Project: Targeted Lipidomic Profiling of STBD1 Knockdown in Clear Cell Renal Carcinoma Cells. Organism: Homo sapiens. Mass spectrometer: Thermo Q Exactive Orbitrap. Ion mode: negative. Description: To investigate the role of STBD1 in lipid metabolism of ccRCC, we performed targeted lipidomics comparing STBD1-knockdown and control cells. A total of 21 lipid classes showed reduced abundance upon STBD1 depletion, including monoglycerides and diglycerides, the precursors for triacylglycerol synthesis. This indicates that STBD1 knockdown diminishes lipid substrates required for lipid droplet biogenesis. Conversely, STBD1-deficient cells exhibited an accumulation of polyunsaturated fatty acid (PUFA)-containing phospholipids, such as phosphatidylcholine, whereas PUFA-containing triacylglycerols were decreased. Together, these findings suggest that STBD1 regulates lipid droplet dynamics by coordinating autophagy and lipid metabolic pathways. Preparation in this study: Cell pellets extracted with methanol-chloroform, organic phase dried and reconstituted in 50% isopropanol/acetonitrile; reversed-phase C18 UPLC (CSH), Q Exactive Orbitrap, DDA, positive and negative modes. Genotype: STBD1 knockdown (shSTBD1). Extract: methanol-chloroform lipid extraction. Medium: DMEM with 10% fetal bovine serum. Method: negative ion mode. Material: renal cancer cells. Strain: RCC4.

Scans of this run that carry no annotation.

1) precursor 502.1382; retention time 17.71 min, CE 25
vs 60-100%: 456.132 | s 25-60%: 220.852 | m 5-25%: 152.121	296.730	400.985	405.837	502.134

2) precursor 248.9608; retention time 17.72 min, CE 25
vs 60-100%: 112.984

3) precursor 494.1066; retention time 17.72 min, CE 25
vs 60-100%: 456.131	458.132	494.104 | s 25-60%: 222.850 | m 5-25%: 221.903	310.846

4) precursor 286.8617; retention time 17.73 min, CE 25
vs 60-100%: 92.927 | m 5-25%: 102.955	150.946	205.113

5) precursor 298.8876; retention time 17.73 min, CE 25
vs 60-100%: 94.924 | m 5-25%: 102.955	104.952	271.007

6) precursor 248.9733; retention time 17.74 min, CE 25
vs 60-100%: 248.973 | w 0-5%: 112.984

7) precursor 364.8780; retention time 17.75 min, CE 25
vs 60-100%: 92.927	102.955 | m 5-25%: 86.105	161.858	228.903	333.013	342.243

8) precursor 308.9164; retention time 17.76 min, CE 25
vs 60-100%: 104.953 | m 5-25%: 112.984	220.853

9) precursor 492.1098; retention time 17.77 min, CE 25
vs 60-100%: 456.132 | s 25-60%: 492.109 | m 5-25%: 140.063	168.104	220.853	478.148

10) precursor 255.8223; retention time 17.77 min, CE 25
vs 60-100%: 219.845 | m 5-25%: 119.946	255.822 | w 0-5%: 205.814

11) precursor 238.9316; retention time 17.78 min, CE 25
vs 60-100%: 102.956 | m 5-25%: 112.984	195.139 | w 0-5%: 115.892	195.175

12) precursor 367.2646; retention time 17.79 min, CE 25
vs 60-100%: 367.264 | s 25-60%: 94.923 | m 5-25%: 104.952	187.942

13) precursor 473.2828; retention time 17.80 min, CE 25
vs 60-100%: 473.282 | m 5-25%: 85.138	97.480	115.920	128.488	134.705	249.627

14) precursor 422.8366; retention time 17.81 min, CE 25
vs 60-100%: 92.926 | s 25-60%: 105.025	218.875	232.952	253.239	272.116	294.312	419.387

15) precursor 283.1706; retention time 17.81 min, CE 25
vs 60-100%: 283.168 | m 5-25%: 107.049	163.112	204.846	238.073	265.179

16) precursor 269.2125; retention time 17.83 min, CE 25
vs 60-100%: 269.212 | m 5-25%: 77.950	92.926	94.923	107.048	149.097	152.883	189.939 | w 0-5%: 87.118

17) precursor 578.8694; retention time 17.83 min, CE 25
vs 60-100%: 102.955	238.932 | s 25-60%: 112.984	143.011	262.216	367.682

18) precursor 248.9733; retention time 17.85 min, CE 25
vs 60-100%: 248.973 | w 0-5%: 112.984

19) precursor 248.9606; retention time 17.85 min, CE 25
vs 60-100%: 112.984

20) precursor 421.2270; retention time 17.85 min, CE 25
vs 60-100%: 80.964	421.227 | m 5-25%: 110.947	122.869	132.170	166.811	184.234	219.902	299.027	353.132

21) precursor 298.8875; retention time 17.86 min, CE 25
vs 60-100%: 94.924 | s 25-60%: 104.952 | m 5-25%: 102.955	132.895	174.021	197.853	198.856	237.189	254.177	262.895

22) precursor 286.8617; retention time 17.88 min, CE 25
vs 60-100%: 92.927 | m 5-25%: 94.072	102.955	183.940	202.763

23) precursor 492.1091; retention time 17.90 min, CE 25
vs 60-100%: 456.132 | s 25-60%: 492.109 | m 5-25%: 77.067	92.926	220.853	242.942	306.716	379.745	383.107

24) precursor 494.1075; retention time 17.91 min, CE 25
vs 60-100%: 458.130 | s 25-60%: 456.133	494.107 | m 5-25%: 124.056	199.067	220.854	222.850	307.103

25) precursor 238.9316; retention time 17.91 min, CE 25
vs 60-100%: 102.955 | m 5-25%: 112.984	195.138 | w 0-5%: 133.935	138.129	165.137

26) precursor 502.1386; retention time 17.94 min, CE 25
vs 60-100%: 456.133 | s 25-60%: 220.854 | m 5-25%: 96.924	355.069

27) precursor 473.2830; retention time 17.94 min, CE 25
vs 60-100%: 473.281 | m 5-25%: 345.240	422.867 | w 0-5%: 104.946	115.007	215.858	428.461

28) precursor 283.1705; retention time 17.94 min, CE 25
vs 60-100%: 283.168 | s 25-60%: 107.049 | m 5-25%: 163.112	195.179	213.797	276.747

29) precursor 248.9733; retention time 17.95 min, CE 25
vs 60-100%: 248.973 | w 0-5%: 112.984

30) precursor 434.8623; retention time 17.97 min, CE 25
vs 60-100%: 94.923 | s 25-60%: 92.926	104.952	133.088	230.900	296.855
